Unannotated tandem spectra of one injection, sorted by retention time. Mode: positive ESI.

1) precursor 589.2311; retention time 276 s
strong (>30%): 409.160
medium (5-30%): 410.205 427.106 475.100 507.268 570.251 571.194 572.230 573.173 574.323
weak (<5%): 411.113 458.234 483.033 498.924 558.214

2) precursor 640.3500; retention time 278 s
strong (>30%): 608.246 610.295
medium (5-30%): 461.213 609.476 624.232

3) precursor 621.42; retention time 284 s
strong (>30%): 519.321
medium (5-30%): 520.313 590.284 602.184
weak (<5%): 521.338

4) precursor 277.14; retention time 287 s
strong (>30%): 259.116
medium (5-30%): 202.951 258.310 260.101
weak (<5%): 148.063

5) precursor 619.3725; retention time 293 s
strong (>30%): 519.340
medium (5-30%): 520.341 521.338 600.132 601.180 602.176

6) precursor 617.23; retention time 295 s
strong (>30%): 519.315 600.206
medium (5-30%): 305.102 313.047 434.486 435.167 437.149 484.177 485.115 583.204 584.223 597.135 598.198 599.228 601.179
weak (<5%): 585.181

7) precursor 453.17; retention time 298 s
strong (>30%): 362.240 363.197 422.325 433.096 434.145 435.127 436.102
medium (5-30%): 184.131 258.090 305.087 306.047 321.102 355.135 361.379 364.104 390.998 393.236 407.148 408.388 417.138 420.306 421.372 423.164 424.187 427.046 437.093 441.980 443.000

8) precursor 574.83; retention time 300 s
strong (>30%): 369.236 393.195 395.256 409.216 554.363 555.185 556.085 557.169 558.170
medium (5-30%): 394.152 407.257 411.229 441.184 443.125 457.269 458.234 459.204 460.222 515.998 526.999 529.230 530.165 531.237 540.335 541.178 542.189 544.205 559.075

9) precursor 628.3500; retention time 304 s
strong (>30%): 594.276 595.295 596.294 610.251
medium (5-30%): 419.217 421.290 445.212 447.262 448.209 449.270 529.273 597.290 608.215 609.222 611.252 612.240
weak (<5%): 512.191

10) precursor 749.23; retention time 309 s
strong (>30%): 629.135 647.199 649.162 729.237 730.210 731.197 732.228 733.243
medium (5-30%): 509.206 527.242 587.119 588.290 623.223 630.279 631.201 632.179 648.217 657.166 658.768 660.070 669.033 689.100 704.321 714.233 715.208 716.269 720.216 728.250

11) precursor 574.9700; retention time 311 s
strong (>30%): 369.239 393.087 395.206 409.227 555.106 556.218 557.167 558.244
medium (5-30%): 379.178 394.092 407.209 411.240 444.209 445.282 458.210 459.126 460.246 483.964 529.381 530.183 531.260 532.302 540.476 541.430 542.282 543.176 544.336 559.315

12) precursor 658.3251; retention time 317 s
strong (>30%): 624.305 626.297 627.271
medium (5-30%): 625.437 640.291
weak (<5%): 477.189

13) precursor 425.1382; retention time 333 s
strong (>30%): 204.129 244.054 245.083 345.224 381.094 405.216 406.149 407.108 408.104 409.103 413.943
medium (5-30%): 261.197 320.910 328.359 333.277 334.196 335.143 336.007 344.419 357.868 358.915 367.137 380.243 387.062 388.239 394.450 395.252 398.405

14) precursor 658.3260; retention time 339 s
strong (>30%): 624.312 626.291 627.283
medium (5-30%): 625.461 640.318
weak (<5%): 477.197

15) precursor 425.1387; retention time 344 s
strong (>30%): 204.160 244.067 336.105 381.081 387.095 405.122 406.141 407.106 408.159
medium (5-30%): 245.064 333.262 334.103 335.134 345.216 358.849 364.005 365.054 366.377 367.321 375.446 380.281 390.417 393.262 394.283 395.121 409.186 413.980 415.238

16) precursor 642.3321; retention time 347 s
strong (>30%): 610.294 611.268
medium (5-30%): 543.305 544.317 608.276 609.544 612.260 624.264 625.286 626.279

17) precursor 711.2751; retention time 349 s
strong (>30%): 579.098 675.140 693.221
medium (5-30%): 405.139 451.042 466.986 469.127 561.020 596.949 651.139 676.145 677.275 691.163 692.411 694.148
weak (<5%): 578.458 580.087 678.239 679.283

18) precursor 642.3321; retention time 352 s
strong (>30%): 610.302 611.288 612.292
medium (5-30%): 543.322 544.337 609.561 624.303 625.307 626.244

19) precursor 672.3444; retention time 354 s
strong (>30%): 640.266 641.283
medium (5-30%): 572.275 654.246 655.263
weak (<5%): 573.255

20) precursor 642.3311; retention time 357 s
strong (>30%): 610.211
medium (5-30%): 543.299 608.265 611.253 612.251 624.299 625.290
weak (<5%): 544.321 626.264

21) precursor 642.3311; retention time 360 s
strong (>30%): 610.295 611.271 612.295
medium (5-30%): 543.300 544.344 609.535 624.297 625.367 626.289

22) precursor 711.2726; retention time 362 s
strong (>30%): 579.014 675.159 693.190
medium (5-30%): 405.218 451.075 466.971 469.115 561.020 580.063 597.074 651.223 676.169 677.285 678.261 679.237 691.093 692.309 694.150 695.128
weak (<5%): 433.144

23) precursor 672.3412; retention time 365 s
strong (>30%): 640.271 641.298
medium (5-30%): 572.198 654.279
weak (<5%): 491.216 573.270 655.249

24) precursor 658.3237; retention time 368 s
strong (>30%): 624.256 625.285 626.257
medium (5-30%): 477.205
weak (<5%): 639.272

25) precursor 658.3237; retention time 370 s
strong (>30%): 626.308 627.263 628.270
medium (5-30%): 625.482 640.264

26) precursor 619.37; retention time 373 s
strong (>30%): 519.336
medium (5-30%): 520.347 599.151 600.166 601.192
weak (<5%): 484.115 602.173

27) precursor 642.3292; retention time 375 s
strong (>30%): 610.256 611.271 612.257
medium (5-30%): 543.283 544.304 613.258 624.261 625.277 626.288 627.259

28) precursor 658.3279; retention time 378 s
strong (>30%): 626.299 627.278 628.286
medium (5-30%): 625.469 640.224

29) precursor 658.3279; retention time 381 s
strong (>30%): 624.303 626.257
medium (5-30%): 625.317
weak (<5%): 477.318 640.212

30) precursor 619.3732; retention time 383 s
strong (>30%): 519.337
medium (5-30%): 520.348 599.359 600.197 601.157
weak (<5%): 484.103 602.155

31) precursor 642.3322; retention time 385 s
strong (>30%): 610.297 611.296 612.265
medium (5-30%): 543.332 544.379 613.271 624.269 625.267 626.280
weak (<5%): 627.282

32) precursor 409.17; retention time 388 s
strong (>30%): 289.113 338.281 389.104 390.179 391.141 392.122 393.284
medium (5-30%): 213.077 227.086 228.144 229.172 277.088 290.137 317.209 318.032 319.048 320.208 349.175 350.256 363.094 365.182 367.319 371.150 373.078 376.317 377.354 379.189 398.918

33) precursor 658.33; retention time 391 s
strong (>30%): 626.267 627.271 628.283
medium (5-30%): 629.249
weak (<5%): 640.266

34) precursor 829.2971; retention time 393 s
strong (>30%): 324.954 486.844 648.126 648.818 666.879 810.114 811.221
medium (5-30%): 486.232 586.154 587.114 604.191 646.362 647.322 681.243 696.098 713.445 714.169 715.251 781.130 782.166 783.179 792.052 794.193 796.097 797.185 809.182 812.258 813.276

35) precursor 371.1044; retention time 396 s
strong (>30%): 355.009 356.027
medium (5-30%): 281.226 357.023

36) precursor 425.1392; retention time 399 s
strong (>30%): 203.985 244.082 245.088 298.060 367.043 381.133 406.225 407.132 408.093 409.117
medium (5-30%): 320.965 334.147 334.752 335.909 336.919 345.006 345.801 358.689 366.360 380.453 393.016 394.167 395.234 398.225 405.473 410.207 415.074 416.002

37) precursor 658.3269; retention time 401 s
strong (>30%): 626.252 627.247 628.263
medium (5-30%): 629.281
weak (<5%): 640.261

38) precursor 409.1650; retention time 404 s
strong (>30%): 289.076 389.139 390.109 391.124 392.100 393.266
medium (5-30%): 213.222 221.172 227.164 229.092 288.158 290.127 317.386 318.233 319.349 338.322 349.207 350.311 362.133 365.220 367.343 373.152 376.341 379.078 388.471 394.258 397.990 398.962

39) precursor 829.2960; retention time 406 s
strong (>30%): 486.900 648.657 810.117 811.228
medium (5-30%): 324.928 485.991 586.108 604.137 605.169 647.116 666.774 710.939 713.152 714.103 715.110 770.378 781.117 782.188 783.236 791.268 792.300 793.180 795.206 796.179 797.195 809.119 812.274 813.176

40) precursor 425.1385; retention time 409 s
strong (>30%): 204.059 244.024 245.134 298.151 320.955 336.058 336.797 345.203 367.074 381.060 406.081 407.086 408.246 409.172 410.233
medium (5-30%): 147.921 246.107 264.310 281.785 295.142 335.348 358.899 380.210 388.290 394.015 395.261 415.382 416.206

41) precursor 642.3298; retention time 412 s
strong (>30%): 608.232 610.287
medium (5-30%): 459.280 461.226 609.294 621.184 622.243 623.279 624.295
weak (<5%): 477.234

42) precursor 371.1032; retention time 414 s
strong (>30%): 355.110
medium (5-30%): 281.195 356.066 357.016

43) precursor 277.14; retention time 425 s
strong (>30%): 259.115
medium (5-30%): 202.960 258.303 260.128
weak (<5%): 148.039

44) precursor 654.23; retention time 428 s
strong (>30%): 268.153 621.173 622.231 624.318 634.172 635.168 636.215 637.183
medium (5-30%): 409.164 449.302 472.138 473.260 475.236 523.151 537.242 561.982 562.916 563.822 589.121 592.398 595.484 596.518 597.817 609.198 610.340 620.141 623.231 638.134

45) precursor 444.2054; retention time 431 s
strong (>30%): 426.169
medium (5-30%): 353.219 354.317 398.862 424.137 425.324 427.192 429.013

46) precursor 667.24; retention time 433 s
strong (>30%): 324.926 429.027 486.736 633.251 634.369 635.319 647.113 648.172 649.229 650.182
medium (5-30%): 409.215 484.296 485.265 504.229 504.986 534.047 551.267 565.296 566.277 575.525 576.467 577.290 587.029 605.054 621.098 623.311 636.284 651.133

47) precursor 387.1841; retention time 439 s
strong (>30%): 105.030 126.954 206.042 281.019 297.184 325.009 367.110 368.096 369.110 370.087 371.129
medium (5-30%): 119.134 145.000 203.014 204.202 205.050 253.075 262.980 265.068 272.060 294.954 296.105 313.125 325.976 328.169 339.122 362.825 376.408

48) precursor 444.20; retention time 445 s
strong (>30%): 426.185
medium (5-30%): 353.053 353.953 398.852 424.185 425.328 427.190 428.912

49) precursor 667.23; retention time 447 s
strong (>30%): 486.814 633.300 634.283 635.310 636.342 647.128 648.134 649.200 650.219
medium (5-30%): 324.364 325.132 355.103 409.185 428.953 484.309 485.177 486.156 504.228 533.115 534.140 551.147 565.347 587.288 605.104 622.177 630.213 632.420 651.224

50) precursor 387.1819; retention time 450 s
strong (>30%): 105.036 127.008 206.025 281.031 367.009 368.144 369.116 370.112 371.152
medium (5-30%): 203.153 205.057 250.935 262.986 265.162 272.129 290.136 295.214 296.173 297.175 313.063 325.050 326.072 328.149 339.257 340.340 362.724 376.084 376.860

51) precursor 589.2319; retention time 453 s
strong (>30%): 409.132 569.158 570.155 571.152
medium (5-30%): 408.238 417.309 426.114 427.044 457.161 458.132 459.154 472.185 473.080 474.168 475.146 482.883 498.327 499.302 506.065 507.319 508.314 515.436 543.053 556.159 557.221 558.329 572.166 573.204

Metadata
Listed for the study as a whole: Streptomyces cattleya RLe1, Streptomyces mobaraensis RLe3, Streptomyces albospinus RLe7, Kitsatospora nipponensis RLe10
Acquired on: Thermo Finnigan LTQ-FT-ICR
Preparation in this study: Colonies excised from agar plates, extracted with ACN/MeOH or ACN/water (with or without formic acid), sonicated, centrifuged; UPLC C18 coupled to MicrOTOF-QII, positive ESI, data-dependent MS/MS.
Medium: ISP-2 agar
Treatment: co-culture with Coniochaeta sp. FLe4
Extract: acetonitrile:methanol 1:1
Dataset: Lychnophora Endophytes Coculture 01
